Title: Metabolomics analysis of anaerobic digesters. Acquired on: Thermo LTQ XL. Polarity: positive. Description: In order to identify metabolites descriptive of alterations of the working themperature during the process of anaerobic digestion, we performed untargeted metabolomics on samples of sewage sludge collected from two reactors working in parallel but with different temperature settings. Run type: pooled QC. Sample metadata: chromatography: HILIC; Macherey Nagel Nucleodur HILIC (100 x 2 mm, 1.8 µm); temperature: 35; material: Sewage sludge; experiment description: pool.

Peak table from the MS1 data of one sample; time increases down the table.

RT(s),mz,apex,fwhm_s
585,480.279,9.3e3,46
586,325.073,6.8e4,16
586,306.049,1.1e4,8
587,349.084,3.9e4,18
587,316.063,3.8e4,13
587,120.966,3.1e4,7
587,260.044,2.5e4,38
587,212.086,2.0e4,30
587,289.112,1.6e4,44
587,299.036,1.4e4,13
587,266.156,1.0e4,17
587,332.058,3.7e5,15
587,326.067,4.9e4,37
587,370.014,4.7e4,14
587,117.113,1.7e4,13
587,354.941,1.7e4,12
587,146.094,1.7e4,18
587,286.099,1.4e4,13
587,278.955,1.3e4,23
587,741.924,1.0e4,8
587,378.321,8.5e3,18
587,493.650,8.3e3,11
587,730.373,8.0e3,8
588,165.109,1.6e5,24
588,178.125,3.6e4,22
588,199.038,3.3e4,82
588,114.091,1.3e4,30
588,72.080,9.8e3,10
588,362.025,9.3e3,5
589,305.047,1.1e5,19
589,189.123,5.5e4,13
589,104.107,1.2e4,21
589,150.094,1.2e4,26
590,64.015,1.4e5,65
590,322.073,6.0e4,19
590,334.053,2.3e4,14
590,555.240,8.9e3,11
590,182.031,8.7e3,12
591,240.999,1.1e4,12
592,165.115,1.0e4,15
593,286.120,4.4e4,22
593,479.276,3.1e4,75
593,79.990,1.5e4,8
593,286.130,1.3e4,4
593,59.062,1.1e4,19
593,508.660,9.1e3,8
593,104.107,9.0e3,6
594,60.044,3.6e5,3
594,218.033,4.5e4,52
594,326.068,4.3e4,9
594,260.160,2.7e4,15
594,205.118,1.3e4,13
594,164.079,1.3e4,24
594,611.354,1.1e4,6
594,77.071,1.0e4,13
595,308.095,8.4e4,39
595,343.003,2.8e4,17
595,156.042,1.8e4,9
595,286.128,1.7e4,21
595,246.144,1.7e4,10
595,314.047,1.3e4,8
595,72.080,1.2e4,6
595,254.157,8.4e3,37
596,60.044,3.5e5,4
596,224.070,5.1e4,14
596,247.057,3.5e4,8
596,307.042,1.3e4,16
596,158.985,1.1e4,29
596,197.058,3.2e4,7
596,406.203,8.4e3,7
597,286.107,4.6e4,17
597,59.059,3.4e4,5
597,609.175,2.5e4,13
597,177.142,2.1e4,14
597,202.155,1.3e4,6
598,60.044,3.8e5,3
598,165.109,2.2e5,5
598,263.178,9.9e4,4
598,449.216,7.1e4,4
598,281.189,6.5e4,9
598,144.101,3.6e4,6
598,269.100,1.3e4,18
598,146.099,1.2e4,9
598,270.094,1.1e4,6
600,222.112,1.2e4,5
600,151.096,1.2e4,16
601,643.084,2.1e4,24
602,60.044,3.6e5,14
602,303.042,3.9e4,12
602,414.321,2.7e4,4
602,320.075,2.4e4,10
602,286.128,1.5e4,12
603,630.668,1.9e4,11
603,194.683,1.0e4,68
604,321.090,3.8e4,16
604,307.059,3.2e4,9
604,82.096,1.6e4,8
604,614.140,1.2e4,10
604,605.127,2.9e5,11
605,304.063,7.3e4,12
605,303.095,3.1e4,10
605,303.037,3.1e4,6
605,546.399,2.0e4,25
605,343.023,1.6e4,4
605,362.104,1.5e4,13
605,304.296,9.4e3,8
605,613.638,9.3e3,12
606,624.149,5.6e4,13
606,303.022,1.9e4,8
606,166.113,1.2e4,10
606,301.847,1.0e4,9
607,320.111,2.5e4,9
607,622.655,1.2e4,12
608,320.104,6.5e4,16
608,320.107,3.4e4,8
608,303.107,2.4e4,12
608,370.295,2.2e4,24
608,303.111,1.9e4,5
608,279.159,1.6e4,34
608,303.115,1.5e4,8
609,268.096,3.4e4,22
609,391.284,1.1e4,19
610,320.077,2.7e4,17
610,458.346,2.7e4,19
610,302.991,1.4e4,14
611,570.163,4.7e4,25
611,303.084,6.3e4,10
611,502.372,3.0e4,21
611,324.086,8.2e3,9
612,286.127,2.2e4,6
612,222.112,1.3e4,12
613,288.116,2.8e4,9
613,229.154,2.3e4,10
613,246.144,1.2e4,19
613,307.067,1.2e4,4
613,303.143,1.1e4,15
614,268.103,8.1e4,27
614,286.120,4.7e4,16
614,323.093,2.8e4,8
614,382.041,2.2e4,17
614,286.129,1.7e4,17
614,571.166,1.3e4,12
614,303.035,9.6e3,8
615,150.094,1.6e4,20
615,285.973,1.0e4,14
616,189.123,4.1e4,18
616,303.040,1.5e4,4
616,269.099,1.3e4,23
616,151.096,1.2e4,12
616,268.081,1.1e4,7
617,458.349,2.6e4,17
617,164.117,2.1e4,12
617,260.160,1.2e4,12
617,435.250,1.1e4,12
618,164.103,2.9e4,16
618,198.185,2.4e4,61
618,166.112,1.6e4,15
618,571.219,1.3e4,11
618,342.027,2.7e4,22
618,326.065,2.2e4,8
619,286.099,2.6e4,12
620,164.106,7.0e4,8
620,286.107,4.5e4,8
620,401.036,1.4e4,28
620,146.099,1.3e4,7
620,164.119,1.2e4,9
621,341.023,4.1e5,23
621,60.044,3.4e5,6
621,165.109,2.7e5,17
621,449.216,1.2e5,9
621,263.178,6.1e4,7
621,277.052,3.7e4,15
621,286.122,3.6e4,15
621,304.063,2.4e4,5
621,302.992,1.0e4,8
622,268.097,3.9e4,34
622,288.117,2.8e4,12
622,343.019,2.5e4,16
622,224.070,2.2e4,16
622,226.122,2.1e4,11
622,378.979,2.0e4,12
622,201.026,1.9e4,19
622,364.091,1.7e4,11
622,305.087,1.2e4,4
622,553.207,1.2e4,11
622,222.151,1.1e4,17
622,331.172,1.1e4,5
622,270.093,1.1e4,13
622,286.254,8.1e3,8
623,140.001,7.2e4,14
623,192.141,5.9e4,15
623,158.996,3.8e4,12
623,196.952,2.4e4,9
623,479.275,2.1e4,14
623,158.012,2.0e4,15
623,401.177,2.0e4,5
623,199.038,1.7e4,12
623,523.302,1.7e4,12
623,268.082,1.6e4,8
624,123.091,1.3e5,18
624,116.070,1.0e5,8
624,164.106,8.0e4,14
624,101.071,5.4e4,14
624,246.206,3.2e4,14
624,178.125,3.0e4,15
624,330.151,2.2e4,14
624,212.086,2.1e4,14
624,242.087,1.9e4,5
624,552.351,1.3e4,4
624,164.100,1.2e4,15
624,567.328,1.1e4,6
625,176.139,2.7e5,5
625,116.070,8.4e4,8
625,181.028,6.5e4,13
625,219.017,5.0e4,11
625,281.189,4.7e4,7
625,609.175,2.6e4,9
626,104.992,2.7e5,4
626,170.128,2.8e4,19
626,218.033,2.6e4,14
626,81.987,2.6e4,19
626,146.094,1.9e4,4
626,567.026,1.0e4,4
626,204.016,1.0e4,10
626,60.044,3.9e5,12
626,363.005,6.0e4,5
626,136.940,5.0e4,13
626,507.328,2.9e4,6
626,204.141,1.5e4,13
626,218.943,1.5e4,4
626,260.044,1.3e4,10
627,105.042,9.7e4,3
627,180.978,8.7e4,7
627,450.649,2.8e4,6
628,347.031,2.3e5,8
628,593.201,1.6e5,4
628,326.068,3.6e4,10
628,222.005,2.8e4,9
628,419.276,2.7e4,8
629,140.068,1.9e5,7
629,277.062,9.0e4,8
629,219.018,2.0e4,4
629,406.073,1.7e4,4
629,375.251,1.7e4,7
629,106.971,1.5e4,4
630,331.080,4.1e4,4
630,82.945,3.7e4,11
631,240.109,4.1e5,10
631,369.014,8.6e4,10
631,299.044,8.3e4,13
631,239.100,5.5e4,9
631,239.113,3.9e4,10
631,568.175,3.0e4,16
631,451.016,2.7e4,13
631,122.964,2.3e4,6
632,426.988,2.3e4,9
632,463.050,1.5e4,4
632,551.354,1.3e4,7
634,261.094,4.9e4,7
634,146.093,2.0e4,8
634,173.788,1.5e4,6
634,241.102,1.8e5,10
634,268.989,5.1e4,13
634,521.167,4.6e4,6
634,477.204,3.5e4,8
634,134.018,2.9e4,8
635,499.186,4.6e4,9
635,341.029,2.1e4,10
636,447.076,3.1e5,11
636,529.078,1.4e5,12
636,611.081,8.9e4,11
636,543.149,3.7e4,9
636,448.981,3.0e4,6
636,625.153,2.1e4,10
637,239.102,6.9e4,3
637,261.083,6.3e4,10
637,693.086,4.9e4,12
637,350.994,3.4e4,10
637,246.951,3.0e4,11
638,80.948,1.3e5,24
638,106.997,3.8e4,10
638,165.016,3.4e4,10
638,62.981,2.9e4,9
638,517.012,2.8e4,6
638,268.870,2.4e4,27
639,374.962,2.6e4,7
639,448.081,2.3e4,11
640,530.082,2.7e4,10
640,331.077,2.0e4,12
640,105.007,7.4e4,11
640,104.976,6.7e4,4
640,104.983,5.4e4,10
640,65.012,3.1e4,16
641,775.091,2.5e4,16
641,463.303,2.5e4,23
641,330.060,2.3e4,25
642,516.010,8.4e4,17
642,271.002,8.1e4,25
642,187.003,6.8e4,18
642,186.982,4.3e4,23
642,594.204,2.4e4,14
642,680.018,2.4e4,23
642,105.242,1.7e4,24
643,268.982,4.2e4,28
643,268.935,2.1e4,16
643,269.062,1.9e4,6
644,435.009,2.7e4,17
644,419.276,2.4e4,8
644,762.024,1.7e4,6
644,414.078,1.6e4,4
645,66.149,2.5e4,24
647,268.992,1.3e5,25
647,679.015,1.0e5,23
647,351.008,6.3e4,16
647,106.996,5.6e4,28
647,761.018,5.3e4,16
647,268.985,4.5e4,15
647,351.011,3.4e4,9
647,543.982,2.6e4,14
647,375.251,1.9e4,10
647,106.971,1.6e4,10
647,597.010,3.2e5,20
647,352.005,1.9e5,29
647,187.003,6.7e4,23
647,187.069,4.7e4,30
647,325.073,4.5e4,12
647,269.013,3.3e4,12
647,128.954,3.3e4,6
647,64.018,3.1e4,14
647,269.126,2.5e4,30
647,391.103,2.5e4,22
647,164.947,2.4e4,31
648,186.978,3.3e4,17
648,187.009,3.1e4,35
649,187.005,4.1e4,23
649,408.960,3.4e4,49
649,269.011,3.3e4,20
649,187.032,3.1e4,29
649,61.310,2.8e4,47
650,104.989,1.4e5,10
650,269.009,4.2e4,19
650,186.976,3.1e4,32
650,164.029,2.8e4,25
650,165.017,2.2e4,15
650,165.016,2.1e4,20
651,187.000,1.3e5,10
651,186.975,4.1e4,23
651,490.963,3.6e4,15
651,254.983,2.8e4,22
651,105.117,1.9e4,15
651,134.018,1.6e4,10
651,51.115,1.3e4,6
652,105.023,9.9e4,21
652,287.116,4.4e4,23
652,186.921,4.3e4,30
652,187.007,3.8e4,21
652,268.976,2.3e4,17
652,104.972,2.1e4,14
652,371.079,1.8e4,16
652,105.018,1.7e4,9
652,104.945,1.6e4,12
653,82.026,1.1e5,29
653,99.360,1.6e4,7
653,186.991,2.7e5,3
653,186.999,2.4e5,17
653,269.006,1.1e5,12
653,326.957,4.3e4,41
653,492.932,3.6e4,15
653,105.002,3.0e4,26
653,350.991,3.0e4,12
653,308.088,2.9e4,17
653,105.011,2.5e4,12
653,658.091,2.5e4,10
653,451.018,1.6e4,9
654,246.923,1.6e5,12
655,164.920,2.2e5,16
655,410.930,6.1e4,12
655,517.012,2.0e4,9
656,142.938,2.8e5,12
656,65.019,1.6e5,13
656,328.926,1.3e5,16
656,268.985,3.2e4,22
656,574.934,1.7e4,10
657,226.988,7.2e4,46
657,326.068,5.2e4,10
657,62.981,2.4e4,13
657,104.743,1.4e4,15
658,146.018,3.1e5,24
658,104.986,6.2e4,24
658,331.077,2.2e4,10
659,105.008,4.2e4,11
659,105.002,3.4e4,34
659,144.934,1.1e4,7
660,350.993,3.3e4,13
660,105.117,1.6e4,15
660,375.251,1.4e4,6
660,120.519,1.2e4,7
661,268.991,6.0e4,13
661,128.954,4.3e4,6
662,258.131,5.0e4,11
